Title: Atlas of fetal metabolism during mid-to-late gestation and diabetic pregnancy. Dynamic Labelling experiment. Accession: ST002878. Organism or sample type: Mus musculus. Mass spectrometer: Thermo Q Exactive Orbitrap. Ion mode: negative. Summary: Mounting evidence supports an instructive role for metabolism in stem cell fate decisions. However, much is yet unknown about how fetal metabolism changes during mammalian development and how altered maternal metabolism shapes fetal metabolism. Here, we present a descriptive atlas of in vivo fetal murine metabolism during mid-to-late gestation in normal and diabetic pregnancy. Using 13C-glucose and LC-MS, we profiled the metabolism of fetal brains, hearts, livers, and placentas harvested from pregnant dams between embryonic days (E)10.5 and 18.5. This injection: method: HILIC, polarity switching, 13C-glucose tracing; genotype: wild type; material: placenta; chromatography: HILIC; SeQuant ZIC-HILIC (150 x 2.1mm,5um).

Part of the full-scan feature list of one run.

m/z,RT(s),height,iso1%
456.8331,988,9.7e4,-
359.8693,988,6.9e4,-
522.8030,988,4.0e4,-
393.9555,988,3.3e4,-
562.7961,988,2.4e4,-
433.9478,988,2.3e4,-
398.8387,988,2.2e4,-
499.9196,988,2.2e4,-
115.9193,988,2.2e4,-
572.7665,988,2.1e4,-
465.8322,988,2.0e4,-
355.8722,988,1.5e4,-
375.8659,988,1.3e4,-
645.8761,988,1.1e4,-
678.7308,988,1.0e4,-
237.9312,991,7.2e4,-
450.8282,991,2.5e4,-
146.9647,991,2.4e4,-
124.0060,991,1.7e4,-
539.9119,991,1.6e4,-
388.8646,991,1.6e4,-
384.8570,991,1.5e4,-
490.8209,991,1.3e4,-
750.7087,991,1.2e4,-
132.9221,991,1.2e4,-
596.7856,991,1.1e4,-
177.0908,991,1.0e4,-
465.8075,991,1.0e4,-
383.8878,991,1.0e4,-
172.9278,991,9.8e3,-
90.0264,991,9.2e3,-
668.7616,991,8.6e3,-
708.6910,991,8.2e3,-
586.7500,991,8.0e3,-
171.9591,995,7.5e4,-
498.7982,995,2.9e4,-
404.8377,995,1.9e4,-
628.7672,995,1.9e4,-
556.7926,995,1.6e4,-
280.8816,995,1.6e4,-
492.7920,995,1.6e4,-
372.8916,995,1.5e4,-
605.8837,995,1.4e4,-
488.8286,995,1.3e4,-
422.8558,995,1.1e4,-
125.0958,995,1.1e4,-
550.7860,995,1.0e4,-
564.7698,995,1.0e4,-
211.9519,995,9.9e3,-
412.8251,995,9.7e3,-
445.8114,995,9.2e3,-
295.9062,995,8.9e3,-
105.0543,995,8.3e3,-
166.9561,998,2.5e4,-
546.8228,998,1.6e4,-
504.8033,998,1.4e4,-
408.8535,998,1.4e4,-
570.7760,998,1.2e4,-
558.7640,998,1.2e4,-
180.9595,998,1.1e4,-
293.9189,998,9.5e3,-
246.8970,998,9.2e3,-
122.0315,998,8.4e3,-
347.8848,1002,2.0e4,-
612.7938,1002,1.7e4,-
604.7635,1002,1.7e4,-
367.8805,1002,1.4e4,-
457.8207,1002,1.1e4,-
118.9502,1002,1.1e4,-
598.7568,1002,1.1e4,-
146.9861,1002,9.5e3,-
164.9630,1002,8.0e3,-
163.9623,1002,8.0e3,-
312.9134,1005,1.3e5,-
434.8525,1005,1.9e4,-
304.9002,1005,1.7e4,-
272.9211,1005,1.5e4,-
449.8340,1005,1.2e4,-
686.7081,1005,1.1e4,-
474.8469,1005,1.1e4,-
253.9263,1005,1.1e4,-
449.8587,1005,9.2e3,-
534.8129,1005,8.3e3,-
206.9488,1008,1.9e5,-
184.9664,1008,5.6e4,-
343.8953,1008,5.5e4,-
506.8300,1008,3.1e4,-
464.8107,1008,2.0e4,-
436.8417,1008,1.6e4,-
198.9355,1008,1.3e4,-
406.8805,1008,1.2e4,-
664.7299,1008,9.3e3,-
373.8530,1008,8.4e3,-
268.9237,1012,1.4e5,-
277.9239,1012,1.3e5,-
440.8590,1012,7.3e4,-
264.9076,1012,1.9e4,-
368.8823,1012,1.7e4,-
589.9094,1012,1.6e4,-
202.9515,1012,1.4e4,-
370.8711,1012,1.3e4,-
238.9282,1012,1.0e4,-
417.9742,1016,4.9e4,-
306.9207,1016,2.2e4,-
286.9243,1016,1.9e4,-
363.8659,1016,1.8e4,-
359.8902,1016,1.5e4,-
523.9380,1019,1.8e4,-
158.9427,1019,1.5e4,-
588.7875,1019,1.4e4,-
670.7358,1019,1.0e4,-
629.9020,1019,1.0e4,-
224.9148,1022,3.5e4,-
321.0106,1022,2.0e4,-
145.9822,1022,1.6e4,-
166.0602,1022,1.4e4,-
230.9351,1022,1.3e4,-
311.1680,1022,1.2e4,-
366.8872,1022,1.1e4,-
156.9070,1026,8.5e4,-
158.9074,1026,2.8e4,-
160.9086,1026,2.8e4,-
157.9080,1026,1.8e4,-
209.0895,1026,1.6e4,-
296.9072,1026,1.6e4,-
351.8568,1026,9.4e3,-
174.9174,1026,9.3e3,-
118.9407,1029,1.0e4,-
133.9903,1029,8.5e3,-
426.9742,1029,8.3e3,-
448.8360,1033,2.6e4,-
234.8848,1033,1.0e4,-
282.9106,1036,1.6e4,-
396.8512,1036,1.5e4,-
340.9080,1036,1.4e4,-
361.0030,1036,1.1e4,-
348.8817,1036,1.1e4,-
166.0458,1036,9.9e3,-
377.9818,1040,6.5e4,-
343.8694,1040,2.6e4,-
426.8573,1040,1.7e4,-
280.9416,1040,9.6e3,-
483.9457,1043,3.0e4,-
548.7946,1043,9.6e3,-
293.8901,1043,9.2e3,-
442.8306,1046,2.0e4,-
122.0347,1046,9.8e3,-
425.8515,1046,9.7e3,-
221.1173,1046,8.4e3,-
99.0187,1046,8.0e3,-
382.8640,1050,4.4e4,-
266.9284,1050,3.8e4,-
300.9159,1050,3.2e4,-
240.9489,1050,2.6e4,-
166.0603,1050,1.4e4,-
262.9187,1050,9.1e3,-
253.1438,1050,8.5e3,-
172.9913,1050,8.1e3,-
460.8426,1053,2.2e4,-
133.9904,1053,8.1e3,-
482.8231,1057,4.1e4,-
355.8771,1057,2.8e4,-
360.8869,1057,2.6e4,-
290.8876,1057,1.7e4,-
259.9318,1057,8.1e3,-
542.7897,1060,2.1e4,-
105.9346,1060,1.1e4,-
582.7827,1063,1.6e4,-
411.8309,1063,1.2e4,-
477.8176,1063,1.2e4,-
274.9244,1063,9.3e3,-
141.0544,1063,8.0e3,-
319.8981,1067,1.2e4,-
400.8404,1067,1.2e4,-
321.8944,1067,9.6e3,-
401.8354,1067,8.7e3,-
432.8261,1070,1.2e4,-
536.7815,1074,1.2e4,-
163.1116,1074,8.0e3,-
420.8532,1077,1.4e4,-
174.9609,1077,1.2e4,-
127.0387,1081,8.4e3,-
385.8597,1084,2.0e4,-
325.8932,1084,1.1e4,-
93.0000,1084,8.1e3,-
122.0329,1087,1.1e4,-
356.8743,1087,8.7e3,-
135.0285,1091,9.1e3,-
461.1586,1091,8.3e3,-
166.0603,1094,1.3e4,-
367.8535,1094,1.0e4,-
325.1836,1094,8.6e3,-
386.8463,1098,1.3e4,-
323.8733,1101,1.5e4,-
437.8253,1105,1.9e4,-
274.9367,1105,1.0e4,-
303.9111,1105,8.8e3,-
340.8671,1108,1.2e4,-
522.8159,1108,1.0e4,-
199.0602,1108,8.8e3,-
